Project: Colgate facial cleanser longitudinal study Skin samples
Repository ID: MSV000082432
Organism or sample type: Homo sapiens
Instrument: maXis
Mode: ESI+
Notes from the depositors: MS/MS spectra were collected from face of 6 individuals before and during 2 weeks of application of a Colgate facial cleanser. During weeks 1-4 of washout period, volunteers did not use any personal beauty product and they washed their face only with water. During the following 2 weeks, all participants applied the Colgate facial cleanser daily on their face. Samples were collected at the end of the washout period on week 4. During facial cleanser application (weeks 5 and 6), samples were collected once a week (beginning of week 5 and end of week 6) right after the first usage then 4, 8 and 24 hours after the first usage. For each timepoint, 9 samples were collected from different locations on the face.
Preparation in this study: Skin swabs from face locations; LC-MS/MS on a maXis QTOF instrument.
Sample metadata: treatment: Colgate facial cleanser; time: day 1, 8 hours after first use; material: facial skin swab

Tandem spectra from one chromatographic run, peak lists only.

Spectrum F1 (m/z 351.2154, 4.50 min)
114.100 10
171.030 9
175.117 9
179.106 12
183.126 13
191.121 12
195.106 16
208.138 11
249.210 11
317.271 9
333.295 9
333.328 12
349.192 17
351.216 100

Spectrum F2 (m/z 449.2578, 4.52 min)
183.111 11
189.117 8
203.129 8
227.128 12
245.141 24
259.156 29
351.205 9
429.253 19
431.239 7
431.292 10
433.268 14
447.244 23
447.272 22
449.263 100

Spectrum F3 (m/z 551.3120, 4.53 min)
131.979 30
133.097 24
134.969 20
137.056 34
167.111 23
217.117 20
223.125 24
275.162 22
280.165 20
309.170 48
311.181 23
503.342 26
549.292 100
549.378 76

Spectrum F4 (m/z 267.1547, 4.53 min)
147.055 38
168.106 54
185.015 60
191.192 39
232.141 40
233.140 55
233.205 36
242.146 57
249.159 100
250.147 52
250.256 41
251.126 15
251.163 51

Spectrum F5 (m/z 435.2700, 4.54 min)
95.052 2
126.084 2
183.102 2
193.081 3
213.119 4
245.148 4
267.107 3
281.073 3
377.223 3
417.251 7
417.290 3
418.254 3
433.245 11
435.264 100

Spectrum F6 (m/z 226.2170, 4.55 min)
111.118 5
127.087 5
133.101 5
149.060 5
153.098 5
167.111 6
169.115 5
183.134 6
190.974 5
208.098 5
209.119 5
209.154 9
223.042 5
226.220 100

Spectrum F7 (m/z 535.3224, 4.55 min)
133.084 25
177.103 23
251.149 48
265.165 34
277.151 23
309.170 41
321.168 24
333.188 48
373.091 23
374.193 25
417.244 24
517.290 24
533.245 61
533.315 100

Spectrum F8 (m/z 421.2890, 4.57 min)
107.087 38
137.055 39
163.123 60
167.175 41
181.151 38
193.111 38
238.151 36
265.146 36
325.106 36
376.255 37
401.277 47
403.230 46
404.263 51
419.283 100

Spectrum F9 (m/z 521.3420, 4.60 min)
187.119 9
203.108 8
213.155 10
223.085 10
245.141 18
300.179 8
305.142 8
321.205 11
331.235 9
361.130 8
385.224 9
481.006 10
519.332 100
521.344 100

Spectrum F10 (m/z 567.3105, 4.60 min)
109.065 24
143.107 33
167.067 32
177.053 32
183.096 35
217.167 25
251.123 100
357.125 23
372.150 31
381.226 50
564.368 38
565.282 40
565.315 55
565.372 93

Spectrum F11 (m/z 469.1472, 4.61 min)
125.097 11
166.135 6
171.117 5
173.117 6
183.098 7
184.105 7
193.155 6
227.119 6
235.047 5
261.140 5
451.291 6
467.221 7
467.275 7
469.141 100

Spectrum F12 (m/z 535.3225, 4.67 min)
99.049 11
139.081 18
160.084 11
233.116 11
335.201 11
393.233 13
419.237 22
475.272 12
515.303 12
520.341 14
532.283 13
533.308 60
533.381 14
535.325 100

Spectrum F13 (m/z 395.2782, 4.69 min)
99.046 100
104.068 64
110.095 45
125.099 56
135.115 67
169.118 56
185.117 42
207.131 72
311.219 45
360.255 44
375.262 54
377.268 78
393.224 56
395.273 47

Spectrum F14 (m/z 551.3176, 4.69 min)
123.042 20
163.117 17
199.172 20
251.123 32
323.178 16
335.181 31
335.217 19
337.092 17
433.946 15
548.364 22
549.301 41
549.340 29
549.368 30
551.310 100

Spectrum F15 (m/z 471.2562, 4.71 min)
93.072 46
99.043 63
105.074 44
160.095 47
199.140 62
227.129 72
232.145 54
245.139 100
305.014 43
453.248 43
453.319 59
454.248 51
469.237 58
469.337 49

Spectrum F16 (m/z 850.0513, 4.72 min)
146.107 9
245.934 8
267.965 10
300.139 8
345.167 8
431.958 9
466.277 8
480.022 13
521.242 10
675.987 16
808.003 100
809.006 48
810.005 15
850.050 42

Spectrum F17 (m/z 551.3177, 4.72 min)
95.051 16
105.072 23
175.115 16
225.105 16
233.113 14
263.163 13
321.213 15
335.182 30
349.197 13
531.284 15
535.333 14
549.316 49
549.361 46
551.316 100

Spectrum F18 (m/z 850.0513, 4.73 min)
109.073 9
163.072 10
171.119 11
181.048 18
184.070 14
237.149 9
248.911 9
367.111 9
467.247 9
583.967 11
675.975 12
807.994 100
809.002 16
850.050 55

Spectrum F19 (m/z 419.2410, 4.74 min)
99.037 8
125.096 12
178.090 9
210.124 8
251.189 8
276.077 9
299.071 9
321.193 8
377.150 8
399.234 8
400.251 9
417.228 34
417.263 20
419.240 100

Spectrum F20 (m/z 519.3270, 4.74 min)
95.052 20
97.061 9
177.111 11
178.117 10
187.123 11
235.151 10
261.135 14
273.193 12
291.198 9
486.326 16
501.335 15
517.264 21
517.317 55
519.323 100

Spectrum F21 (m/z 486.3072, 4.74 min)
107.047 8
125.095 9
139.046 8
143.106 10
167.111 11
175.074 9
175.111 8
229.143 12
253.213 8
412.238 8
453.244 10
453.269 12
484.255 10
486.305 100

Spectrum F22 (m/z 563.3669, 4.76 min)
227.125 14
231.181 7
235.132 7
245.133 11
297.163 9
313.191 8
335.216 9
341.195 8
363.214 13
371.150 9
379.207 7
397.220 7
561.336 24
563.363 100

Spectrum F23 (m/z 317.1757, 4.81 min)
119.073 13
121.101 11
130.047 11
149.060 15
157.114 11
183.099 11
189.088 13
207.179 12
225.115 11
240.172 12
261.054 11
291.029 12
299.163 100
317.178 58

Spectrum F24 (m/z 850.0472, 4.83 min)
227.924 4
245.940 5
319.941 4
325.185 4
339.940 6
357.947 3
359.943 6
373.244 3
451.959 4
543.960 6
675.992 11
808.001 100
809.002 21
850.042 35

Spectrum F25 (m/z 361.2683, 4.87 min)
111.080 7
115.083 8
121.100 4
125.061 5
141.068 5
153.093 5
195.100 5
225.079 7
226.218 100
227.222 20
239.076 5
281.228 5
359.193 4
359.223 6

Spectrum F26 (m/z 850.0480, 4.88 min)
118.054 10
165.095 8
227.920 9
245.935 7
272.258 15
401.159 8
421.254 8
535.232 9
629.201 7
675.985 9
807.997 100
808.997 27
848.441 8
850.055 41

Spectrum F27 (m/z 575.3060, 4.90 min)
213.120 32
227.127 91
245.138 43
280.266 22
333.166 22
369.187 32
387.202 66
397.222 56
401.214 39
415.228 25
539.276 35
557.304 60
558.302 25
575.314 100

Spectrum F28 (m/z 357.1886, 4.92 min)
96.047 3
143.104 3
246.165 3
250.175 3
254.245 17
271.084 3
273.221 3
276.173 4
319.224 6
341.247 4
351.149 3
355.243 4
355.267 5
357.188 100

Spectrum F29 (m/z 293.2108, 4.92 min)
116.963 71
121.101 82
149.100 73
151.110 61
156.098 81
165.138 65
176.151 69
195.137 62
207.051 66
209.015 83
213.106 100
223.131 63
224.135 62
275.197 96

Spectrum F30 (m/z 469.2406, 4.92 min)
99.047 8
109.062 8
151.106 7
171.139 9
225.115 10
249.149 8
261.108 9
263.195 8
271.171 8
433.260 10
451.283 8
467.253 14
467.285 10
469.238 100

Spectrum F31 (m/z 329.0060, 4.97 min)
98.985 100
123.043 18
123.120 12
147.077 12
174.996 50
176.989 15
189.110 13
230.110 15
251.000 57
253.004 39
291.195 13
293.212 13
311.225 15
327.201 17

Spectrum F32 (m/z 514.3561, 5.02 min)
100.080 53
107.086 55
138.094 54
145.091 100
167.070 46
187.094 54
227.164 62
285.178 53
295.187 46
385.221 55
477.328 78
479.327 48
511.328 48
514.358 47

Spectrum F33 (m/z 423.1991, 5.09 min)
97.066 16
117.093 22
123.042 19
147.118 16
150.139 16
167.107 16
171.138 100
187.113 15
207.102 18
207.170 15
272.139 14
405.234 20
421.256 36
423.204 61

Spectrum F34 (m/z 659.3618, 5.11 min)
125.098 42
163.110 48
227.130 100
283.158 53
335.221 59
419.251 49
453.252 59
471.254 74
583.330 46
605.326 73
623.347 79
641.356 48
657.350 75
659.354 47

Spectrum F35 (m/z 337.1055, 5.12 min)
93.068 9
101.057 8
139.048 8
145.099 11
159.075 8
175.070 9
179.065 10
185.095 8
189.093 7
217.166 7
239.123 7
279.175 7
321.240 9
335.215 100

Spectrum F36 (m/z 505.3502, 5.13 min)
99.082 32
109.095 24
111.076 28
165.091 28
167.106 26
183.102 24
189.082 27
232.209 34
237.147 25
239.154 26
411.213 24
502.328 35
503.271 80
503.335 100

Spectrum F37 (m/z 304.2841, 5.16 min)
82.073 19
107.075 27
158.088 14
169.104 16
189.089 22
221.127 18
239.172 17
242.215 15
257.159 21
261.118 14
263.071 17
263.228 14
285.105 16
304.281 100

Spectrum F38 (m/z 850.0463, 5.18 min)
232.920 3
319.935 4
328.975 4
431.953 3
451.949 3
543.958 8
563.965 4
655.982 6
675.974 14
676.985 4
808.000 100
809.007 17
809.997 3
850.045 28

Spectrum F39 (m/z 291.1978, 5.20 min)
95.083 5
99.081 4
111.119 4
137.106 5
166.095 5
175.074 4
181.156 8
201.160 4
211.194 4
217.160 4
244.170 5
245.159 100
246.159 14
291.197 36

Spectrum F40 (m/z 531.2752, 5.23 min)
106.066 20
118.085 28
119.084 100
120.086 25
125.091 26
173.130 22
263.159 19
281.172 19
317.172 30
415.212 21
495.329 20
528.384 20
529.341 20
531.283 40

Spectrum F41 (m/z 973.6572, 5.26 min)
268.262 100
269.266 27
270.264 2
275.087 2
291.243 2
326.187 3
329.208 2
341.139 3
371.325 93
372.325 22
393.308 13
399.263 2
513.372 3
705.455 5

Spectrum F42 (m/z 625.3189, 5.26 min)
97.065 15
170.120 20
189.135 19
191.114 12
227.093 14
248.932 14
251.137 20
287.937 14
311.118 21
329.123 14
437.218 29
622.034 100
623.036 54
625.311 81

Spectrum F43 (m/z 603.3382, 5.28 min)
187.093 39
189.111 42
217.119 40
221.075 39
229.220 51
275.206 44
277.209 43
317.218 51
379.228 39
397.236 56
559.247 100
585.323 62
585.353 43
601.359 77

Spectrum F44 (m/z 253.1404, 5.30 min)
133.099 10
151.107 8
157.122 9
157.173 14
167.143 10
195.136 7
197.147 5
206.118 15
209.114 9
224.201 9
235.204 14
251.161 8
253.137 100

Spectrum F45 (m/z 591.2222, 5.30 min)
109.099 26
133.058 36
137.053 29
163.062 28
165.080 35
189.088 58
203.100 72
247.061 100
248.058 34
275.179 33
327.169 26
351.147 36
527.326 30
589.350 29

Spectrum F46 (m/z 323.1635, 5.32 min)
93.072 17
108.089 15
133.101 24
151.077 22
157.132 15
175.105 16
176.083 49
177.087 19
217.088 21
230.121 15
236.082 15
321.141 40
321.196 24
323.162 100

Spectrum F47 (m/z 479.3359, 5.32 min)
96.088 45
99.042 100
107.081 45
135.121 45
149.133 55
183.098 45
191.129 89
209.084 44
291.192 49
401.283 83
441.252 45
461.325 95
462.338 55
477.292 88

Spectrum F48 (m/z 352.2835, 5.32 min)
93.067 81
97.064 91
127.110 70
137.052 83
147.118 85
161.137 98
169.053 59
209.080 70
222.125 74
232.762 81
263.225 94
291.186 60
334.221 66
335.215 100

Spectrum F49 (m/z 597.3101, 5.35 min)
154.120 14
182.115 14
185.146 23
251.163 19
259.180 17
299.163 23
321.144 91
323.157 17
337.271 100
338.277 18
373.214 19
441.195 14
581.321 29
595.308 26

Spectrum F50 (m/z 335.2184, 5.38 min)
111.081 3
139.143 3
149.063 3
172.082 3
265.206 3
299.209 4
309.175 3
317.123 3
317.206 4
317.242 4
319.225 3
333.196 3
333.261 3
335.217 100

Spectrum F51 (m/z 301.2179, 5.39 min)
95.089 4
113.097 6
123.080 3
125.059 4
135.115 3
227.060 3
235.214 3
240.229 3
264.263 3
273.235 3
274.237 4
282.277 3
299.311 3
301.217 100

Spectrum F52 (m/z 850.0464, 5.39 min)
227.926 3
228.905 3
299.160 7
299.928 5
319.929 3
388.991 4
467.277 3
543.963 9
563.957 3
655.965 4
676.000 8
807.999 100
809.001 21
850.046 29

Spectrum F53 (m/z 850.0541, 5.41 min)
212.174 4
232.167 4
238.075 4
249.995 4
431.945 5
451.964 4
477.237 4
563.957 5
655.969 4
675.981 14
807.999 100
809.004 12
810.002 6
850.046 43

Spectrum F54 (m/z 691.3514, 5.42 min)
95.084 26
149.058 56
225.006 28
229.216 24
273.174 38
283.026 35
318.199 24
357.081 23
377.229 37
379.141 75
379.239 45
380.139 24
397.153 100
689.443 25

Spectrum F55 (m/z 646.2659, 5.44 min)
105.032 3
149.060 100
150.063 11
173.121 1
191.106 1
263.179 1
315.123 95
316.125 16
317.129 4
331.189 1
332.149 23
333.159 5
334.156 1
337.106 45

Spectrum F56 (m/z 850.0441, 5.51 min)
177.117 5
228.911 6
299.929 7
300.289 8
320.916 5
408.286 5
500.999 5
583.972 11
655.975 6
675.983 19
808.004 100
808.996 18
810.005 10
850.048 41

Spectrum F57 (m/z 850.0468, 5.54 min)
241.238 8
246.166 8
258.242 8
267.193 10
273.179 8
301.280 9
314.217 10
319.932 10
343.186 9
431.953 16
808.004 100
809.005 25
809.990 8
850.045 46

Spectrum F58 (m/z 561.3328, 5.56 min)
165.088 20
167.107 18
175.070 13
179.142 13
227.127 20
245.139 15
249.142 14
293.203 16
307.187 18
307.214 14
419.241 14
463.258 15
559.327 33
561.338 100

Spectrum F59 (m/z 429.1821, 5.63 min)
107.045 6
109.091 5
111.038 5
141.056 6
142.942 10
173.120 5
191.150 5
195.120 35
266.994 5
349.281 7
351.107 6
371.217 5
427.254 6
429.186 100

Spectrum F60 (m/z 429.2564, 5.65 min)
107.071 5
133.088 8
177.107 5
177.129 4
195.063 4
195.121 27
243.231 9
275.081 4
349.211 4
349.291 100
350.295 23
351.306 5
367.137 5
427.258 6

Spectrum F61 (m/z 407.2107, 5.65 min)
121.094 34
128.084 30
137.117 32
155.127 40
195.117 38
199.143 40
199.180 81
227.180 29
283.166 45
303.158 30
327.193 45
327.283 100
353.267 51
364.124 38

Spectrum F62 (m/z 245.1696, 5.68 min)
93.069 4
97.098 11
107.089 12
117.074 3
125.095 20
135.081 9
139.116 3
153.095 7
154.099 4
171.142 7
199.138 12
217.145 100
218.154 14
231.161 6

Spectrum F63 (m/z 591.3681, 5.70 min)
125.094 9
165.092 10
189.110 11
195.103 13
197.144 9
237.092 10
275.123 17
283.152 9
337.123 13
572.337 11
575.332 14
589.330 15
589.398 18
591.365 100

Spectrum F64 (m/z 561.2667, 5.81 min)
133.086 7
177.112 6
243.230 4
287.253 3
327.201 5
441.318 9
442.327 2
481.372 48
482.375 16
483.379 2
499.385 2
559.325 2
559.367 2
561.266 100

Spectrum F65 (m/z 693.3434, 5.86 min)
243.232 1
283.116 1
353.217 1
399.185 2
573.397 7
574.400 6
591.400 2
592.415 2
593.416 3
613.455 14
614.453 8
615.476 2
691.416 2
693.348 100

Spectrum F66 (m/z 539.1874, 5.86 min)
75.044 9
85.064 9
123.086 8
141.087 7
159.081 7
163.102 9
227.127 9
279.236 7
283.130 8
309.161 8
341.205 8
399.187 7
505.323 7
539.189 100

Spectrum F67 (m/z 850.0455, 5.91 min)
245.935 4
341.265 4
421.223 3
563.967 5
564.974 3
655.968 6
675.982 15
767.511 14
768.494 4
768.560 5
808.000 100
809.000 17
810.008 4
850.039 40

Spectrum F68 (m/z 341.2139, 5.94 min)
105.033 40
115.073 9
161.099 13
163.076 100
164.078 13
175.109 12
240.234 14
279.226 16
305.253 10
321.238 10
323.257 15
339.157 9
339.238 10
341.209 60

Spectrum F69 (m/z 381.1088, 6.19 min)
87.050 29
95.054 26
127.037 20
141.129 24
143.105 21
161.103 28
174.088 22
183.136 30
194.160 22
219.134 24
286.223 24
303.272 23
359.222 33
381.112 100

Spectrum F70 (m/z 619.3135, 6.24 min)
88.048 26
277.209 26
305.204 28
322.235 28
331.941 29
393.222 25
407.214 26
475.977 27
477.980 35
539.422 85
539.483 30
540.422 66
603.391 29
617.354 100

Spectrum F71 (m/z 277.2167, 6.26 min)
95.094 53
107.086 100
121.112 55
137.124 56
149.032 62
150.082 57
161.131 40
163.094 53
183.138 48
219.207 65
235.165 51
261.140 46
261.244 46
273.140 57

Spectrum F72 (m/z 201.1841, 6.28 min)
81.066 4
83.082 5
87.043 5
89.055 21
95.093 5
103.072 12
117.087 27
134.025 6
141.113 4
181.125 4
181.147 5
181.162 4
183.190 5
201.181 100

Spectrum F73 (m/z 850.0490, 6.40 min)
143.102 4
245.937 5
284.269 6
317.941 5
319.944 4
431.960 8
543.947 5
655.968 5
675.976 13
807.912 8
807.999 100
808.114 8
808.998 10
850.041 16

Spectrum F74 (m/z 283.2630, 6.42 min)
93.066 13
97.103 19
109.099 31
125.106 13
181.163 18
191.180 15
195.171 27
197.050 16
213.188 12
241.221 19
247.246 18
255.222 12
265.256 43
283.261 100

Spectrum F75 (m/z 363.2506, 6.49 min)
93.066 4
95.086 5
195.112 9
195.131 4
211.209 4
259.201 4
263.084 4
277.175 5
281.236 6
282.243 7
285.237 4
305.125 4
345.260 6
363.248 100

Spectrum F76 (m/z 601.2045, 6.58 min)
95.086 2
165.088 1
233.079 15
234.082 2
310.194 1
381.095 11
382.097 2
479.166 6
480.168 2
598.454 2
599.363 3
599.407 1
599.461 4
601.206 100

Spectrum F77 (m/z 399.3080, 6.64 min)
95.082 1
97.099 1
107.077 1
111.083 1
117.090 1
125.128 1
221.127 1
296.292 1
309.281 17
310.283 3
383.311 1
397.294 1
397.343 1
399.307 100

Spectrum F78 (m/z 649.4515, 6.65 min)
175.120 8
184.073 10
223.129 11
259.163 10
265.219 10
315.284 10
319.228 9
339.199 8
465.327 9
553.445 10
630.412 8
646.422 8
647.451 13
649.455 100

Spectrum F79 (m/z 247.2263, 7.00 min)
121.097 19
124.087 34
148.078 15
153.050 18
161.126 32
165.124 21
178.077 18
189.102 20
198.101 13
210.152 19
228.153 14
229.221 100
230.128 9
230.227 30

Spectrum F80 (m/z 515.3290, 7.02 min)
89.057 4
133.087 8
213.044 3
221.148 4
239.149 7
285.279 4
286.282 3
411.289 3
435.369 100
436.373 22
437.367 4
456.318 2
513.307 3
513.351 24

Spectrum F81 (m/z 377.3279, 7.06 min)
89.060 8
107.066 9
133.086 15
134.087 5
135.097 3
151.096 4
177.114 10
195.125 58
196.133 4
271.271 8
279.236 3
289.275 3
316.283 4
377.332 100

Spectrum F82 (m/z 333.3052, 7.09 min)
89.054 11
133.088 40
151.100 100
159.085 13
167.101 12
239.239 17
240.237 15
258.252 31
271.290 11
313.296 18
314.277 20
314.313 11
331.225 54
331.305 12

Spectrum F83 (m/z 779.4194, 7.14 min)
265.141 1
389.233 2
441.216 2
451.259 3
503.308 1
659.469 8
660.473 4
661.466 1
677.483 1
678.478 2
693.987 3
699.530 4
777.499 3
779.420 100

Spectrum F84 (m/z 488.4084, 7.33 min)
85.098 2
95.073 2
95.087 4
104.070 19
105.074 3
123.121 3
225.220 9
226.216 3
243.230 5
244.238 5
406.374 3
485.251 37
486.250 36
488.405 100

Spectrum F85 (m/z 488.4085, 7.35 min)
104.070 17
105.071 2
109.100 2
195.125 4
196.124 2
225.219 6
226.228 3
243.228 2
406.355 3
485.252 12
485.342 4
486.257 14
486.348 3
488.409 100

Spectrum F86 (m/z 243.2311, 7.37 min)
87.044 30
103.077 43
109.102 35
157.105 24
187.147 32
208.013 32
243.227 100

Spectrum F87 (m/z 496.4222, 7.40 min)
97.070 12
195.103 12
215.178 25
221.159 12
223.094 24
227.123 13
247.170 40
283.186 44
311.258 14
435.372 34
479.394 100
480.407 42
493.352 26
496.425 69

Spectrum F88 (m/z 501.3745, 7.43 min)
141.046 11
170.125 13
195.122 12
257.224 11
277.156 15
311.260 11
330.220 12
405.365 30
407.388 10
443.379 10
498.348 10
499.327 29
499.375 60
501.382 100

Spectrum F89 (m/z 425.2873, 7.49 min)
93.070 40
99.042 25
128.079 17
133.103 24
173.110 20
177.109 18
177.122 19
183.132 19
215.166 19
261.146 20
391.355 19
423.272 24
423.293 25
425.284 100

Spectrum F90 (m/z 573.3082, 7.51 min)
133.087 4
145.125 4
311.293 9
449.332 3
453.365 5
493.347 4
493.407 12
494.419 4
555.400 4
570.429 3
570.475 6
571.383 3
571.473 4
573.310 100

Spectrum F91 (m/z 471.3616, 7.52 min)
123.122 88
165.093 44
173.094 47
185.138 47
194.200 47
217.118 69
235.133 46
325.244 88
361.267 62
468.335 56
468.430 49
469.269 44
469.323 100
469.346 75
